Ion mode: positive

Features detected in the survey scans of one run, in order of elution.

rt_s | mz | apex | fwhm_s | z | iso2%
285 | 219.899 | 3.7e3 | 24 | - | -
285 | 255.013 | 3.8e3 | 5 | - | -
286 | 156.041 | 1.1e4 | 124 | - | -
286 | 255.010 | 4.0e3 | 60 | - | -
286 | 236.999 | 5.9e3 | 15 | - | -
286 | 255.945 | 1.1e4 | 7 | - | -
286 | 237.002 | 5.8e3 | 3 | - | -
286 | 126.989 | 4.6e3 | 5 | - | -
287 | 272.933 | 7.9e3 | 5 | - | -
287 | 359.294 | 4.1e3 | 3 | - | -
289 | 177.955 | 4.9e3 | 5 | - | -
290 | 218.151 | 5.2e3 | 36 | - | -
290 | 355.263 | 2.3e4 | 2 | 1 | -
290 | 353.157 | 1.5e4 | 2 | 1 | -
290 | 373.272 | 7.6e3 | 3 | 1 | -
291 | 240.232 | 4.5e3 | 3 | - | -
292 | 365.275 | 7.2e3 | 3 | - | -
292 | 255.945 | 1.2e4 | 10 | - | -
292 | 272.936 | 7.9e3 | 1 | - | -
292 | 343.293 | 3.7e3 | 2 | - | -
292 | 255.153 | 3.9e3 | 2 | - | -
294 | 350.139 | 3.7e3 | 2 | - | -
294 | 256.954 | 4.0e3 | 18 | - | -
294 | 171.141 | 3.7e3 | 3 | - | -
294 | 129.978 | 4.4e3 | 121 | - | -
295 | 130.967 | 2.8e4 | 87 | - | -
295 | 208.943 | 6.6e3 | 189 | - | -
295 | 272.936 | 7.7e3 | 2 | - | -
295 | 290.945 | 4.0e3 | 60 | - | -
296 | 110.008 | 1.7e4 | 104 | - | -
296 | 282.903 | 3.8e3 | 9 | - | -
298 | 615.180 | 9.6e3 | 4 | - | -
298 | 237.002 | 5.6e3 | 7 | - | -
298 | 614.180 | 3.0e4 | 4 | 1 | -
298 | 348.080 | 8.6e3 | 4 | - | -
298 | 557.160 | 3.9e3 | 5 | - | -
298 | 700.128 | 1.3e4 | 3 | 1 | 18
298 | 684.161 | 1.2e4 | 3 | 1 | 15
298 | 357.085 | 8.8e3 | 5 | 2 | -
298 | 336.571 | 7.0e3 | 4 | 2 | -
298 | 616.624 | 5.7e3 | 2 | - | -
298 | 177.951 | 5.1e3 | 14 | - | -
298 | 656.163 | 3.7e3 | 3 | - | -
299 | 245.077 | 5.3e3 | 3 | - | -
299 | 385.306 | 5.6e3 | 2 | - | -
301 | 241.978 | 2.0e4 | 2 | - | -
301 | 198.939 | 1.6e4 | 22 | - | -
301 | 188.919 | 1.4e4 | 1 | - | -
301 | 280.098 | 9.3e3 | 3 | - | -
301 | 231.907 | 9.2e3 | 22 | - | -
301 | 273.955 | 5.9e3 | 4 | - | -
301 | 100.111 | 5.2e3 | 2 | - | -
301 | 229.142 | 3.8e3 | 4 | - | -
301 | 167.013 | 1.6e4 | 109 | - | -
301 | 255.942 | 1.3e4 | 3 | - | -
301 | 158.961 | 1.1e4 | 103 | - | -
301 | 272.933 | 9.0e3 | 10 | - | -
301 | 272.257 | 9.1e3 | 3 | - | -
302 | 254.246 | 7.4e3 | 3 | - | -
302 | 758.568 | 3.7e3 | 19 | - | -
302 | 260.238 | 4.4e3 | 3 | - | -
302 | 215.093 | 5.3e3 | 53 | - | -
302 | 282.903 | 3.9e3 | 2 | - | -
304 | 256.954 | 3.8e3 | 9 | - | -
304 | 147.035 | 4.7e3 | 113 | - | -
304 | 219.899 | 3.7e3 | 6 | - | -
304 | 126.990 | 5.2e3 | 13 | - | -
305 | 443.228 | 4.3e3 | 1 | - | -
306 | 244.264 | 4.0e3 | 2 | - | -
306 | 139.018 | 5.5e3 | 119 | - | -
306 | 215.158 | 3.1e4 | 3 | 1 | -
307 | 535.204 | 1.6e4 | 3 | 1 | 104
307 | 318.105 | 1.1e4 | 3 | 1 | 49
307 | 218.151 | 5.6e3 | 17 | - | -
308 | 603.533 | 4.0e3 | 58 | - | -
308 | 254.249 | 2.8e4 | 2 | 1 | -
309 | 255.945 | 1.3e4 | 9 | - | -
309 | 214.251 | 1.6e4 | 3 | - | -
310 | 348.988 | 6.6e3 | 4 | - | -
310 | 350.985 | 6.6e3 | 4 | - | -
310 | 272.936 | 8.4e3 | 4 | - | -
310 | 177.953 | 5.1e3 | 13 | - | -
310 | 251.000 | 3.9e3 | 4 | - | -
310 | 327.007 | 3.7e3 | 4 | - | -
311 | 237.002 | 5.6e3 | 3 | - | -
311 | 327.177 | 9.9e3 | 3 | 1 | -
311 | 272.933 | 8.6e3 | 26 | - | -
312 | 255.945 | 1.2e4 | 3 | - | -
312 | 627.532 | 5.0e3 | 41 | - | -
312 | 419.238 | 4.2e3 | 3 | - | -
312 | 282.903 | 4.2e3 | 7 | - | -
313 | 230.246 | 3.1e4 | 3 | - | -
313 | 344.279 | 4.8e3 | 3 | - | -
313 | 229.139 | 4.5e3 | 19 | - | -
314 | 282.907 | 4.2e3 | 7 | - | -
316 | 239.966 | 8.3e3 | 248 | - | -
316 | 256.954 | 4.3e3 | 13 | - | -
317 | 839.462 | 5.9e3 | 3 | - | -
317 | 839.263 | 5.0e3 | 2 | - | -
317 | 847.048 | 3.9e3 | 3 | - | -
317 | 839.663 | 6.1e3 | 3 | - | -
317 | 238.216 | 5.7e3 | 3 | - | -
317 | 177.951 | 4.5e3 | 6 | - | -
317 | 760.583 | 4.0e3 | 21 | 1 | -
317 | 290.945 | 3.7e3 | 47 | - | -
317 | 176.556 | 3.6e3 | 4 | - | -
319 | 134.117 | 5.9e3 | 118 | - | -
319 | 255.942 | 1.1e4 | 3 | - | -
319 | 229.139 | 3.8e3 | 3 | - | -
319 | 174.127 | 1.6e4 | 3 | 1 | -
319 | 185.114 | 7.2e3 | 101 | - | -
319 | 298.273 | 6.3e3 | 3 | - | -
319 | 320.258 | 3.9e3 | 2 | - | -
320 | 282.903 | 3.8e3 | 5 | - | -
320 | 324.235 | 1.5e4 | 2 | 1 | -
321 | 237.002 | 5.3e3 | 5 | - | -
323 | 218.151 | 5.3e3 | 9 | - | -
323 | 627.529 | 4.9e3 | 2 | - | -
324 | 255.942 | 1.1e4 | 2 | - | -
325 | 453.167 | 7.2e3 | 3 | 1 | -
325 | 437.193 | 2.3e4 | 3 | 1 | 6
325 | 126.991 | 4.9e3 | 9 | - | -
325 | 415.210 | 7.0e3 | 4 | 1 | -
325 | 229.139 | 4.2e3 | 8 | - | -
325 | 760.588 | 4.1e3 | 3 | 1 | -
326 | 268.264 | 1.2e4 | 2 | - | -
326 | 429.370 | 2.3e4 | 3 | 1 | -
326 | 126.995 | 4.7e3 | 3 | - | -
327 | 346.198 | 1.9e4 | 3 | 1 | -
327 | 238.112 | 2.8e4 | 3 | 2 | -
327 | 325.139 | 9.0e3 | 3 | - | -
327 | 230.122 | 5.8e3 | 3 | 2 | -
327 | 521.219 | 4.6e3 | 3 | - | -
327 | 476.220 | 2.8e4 | 4 | 1 | 8
327 | 159.076 | 9.0e3 | 3 | - | -
327 | 307.128 | 7.9e3 | 3 | - | -
327 | 482.322 | 6.4e3 | 3 | 1 | -
327 | 521.212 | 4.9e3 | 3 | - | -
328 | 492.305 | 5.0e3 | 4 | - | -
328 | 236.999 | 5.5e3 | 8 | - | -
329 | 370.294 | 6.8e3 | 3 | - | -
329 | 395.326 | 4.1e3 | 3 | - | -
329 | 337.233 | 5.2e3 | 6 | - | -
330 | 293.208 | 6.2e3 | 6 | 1 | -
330 | 253.629 | 4.2e3 | 2 | - | -
330 | 468.307 | 1.7e4 | 3 | 1 | -
331 | 188.919 | 1.4e4 | 1 | - | -
331 | 231.908 | 1.2e4 | 35 | - | -
331 | 101.949 | 1.2e4 | 1 | - | -
331 | 151.034 | 8.2e3 | 100 | - | -
331 | 280.094 | 6.5e3 | 2 | - | -
331 | 192.940 | 4.6e3 | 2 | - | -
331 | 77.037 | 3.9e3 | 1 | - | -
331 | 539.208 | 1.3e4 | 3 | 1 | -
331 | 457.233 | 1.2e4 | 2 | 1 | -
331 | 272.936 | 8.4e3 | 3 | - | -
331 | 176.553 | 3.9e3 | 17 | - | -
331 | 255.945 | 1.3e4 | 10 | - | -
332 | 318.300 | 2.3e4 | 3 | 1 | -
332 | 319.301 | 4.0e3 | 3 | - | -
332 | 531.266 | 5.4e3 | 3 | 1 | -
332 | 627.534 | 4.9e3 | 10 | - | -
333 | 229.139 | 4.1e3 | 15 | - | -
333 | 272.200 | 1.1e4 | 3 | - | -
333 | 272.933 | 7.9e3 | 13 | - | -
333 | 459.377 | 7.4e3 | 3 | 1 | -
333 | 758.567 | 4.2e3 | 27 | 1 | -
334 | 255.942 | 1.1e4 | 6 | - | -
334 | 215.093 | 5.4e3 | 68 | - | -
335 | 492.302 | 4.1e3 | 5 | 1 | -
335 | 455.384 | 1.0e4 | 3 | 1 | -
335 | 236.999 | 5.8e3 | 4 | - | -
335 | 627.532 | 4.9e3 | 32 | - | -
336 | 426.261 | 6.3e3 | 3 | 1 | -
336 | 256.954 | 3.7e3 | 14 | - | -
336 | 346.309 | 4.4e3 | 3 | - | -
337 | 382.316 | 1.4e4 | 3 | 1 | -
337 | 175.132 | 7.7e3 | 3 | - | -
337 | 321.132 | 4.6e3 | 3 | - | -
337 | 552.261 | 1.1e4 | 3 | 1 | -
337 | 262.637 | 8.5e3 | 3 | - | -
337 | 295.609 | 6.7e3 | 3 | 2 | -
337 | 149.059 | 4.9e3 | 3 | - | -
337 | 569.249 | 4.2e3 | 3 | 1 | -
338 | 490.290 | 1.9e4 | 3 | 1 | -
338 | 468.531 | 7.1e3 | 2 | - | -
338 | 126.990 | 5.0e3 | 18 | - | -
339 | 263.201 | 3.1e4 | 3 | - | -
339 | 237.002 | 5.0e3 | 4 | - | -
339 | 603.533 | 4.5e3 | 57 | - | -
339 | 282.903 | 4.0e3 | 12 | - | -
340 | 350.254 | 4.8e3 | 5 | 1 | -
340 | 540.303 | 4.1e3 | 3 | 1 | -
340 | 500.276 | 5.2e3 | 3 | 1 | -
341 | 290.635 | 7.1e3 | 3 | - | -
341 | 542.323 | 2.2e4 | 3 | 1 | 6
341 | 290.641 | 8.5e3 | 3 | 2 | -
341 | 82.014 | 6.7e3 | 125 | - | -
341 | 229.269 | 5.8e3 | 3 | - | -
342 | 711.458 | 5.6e3 | 3 | 1 | -
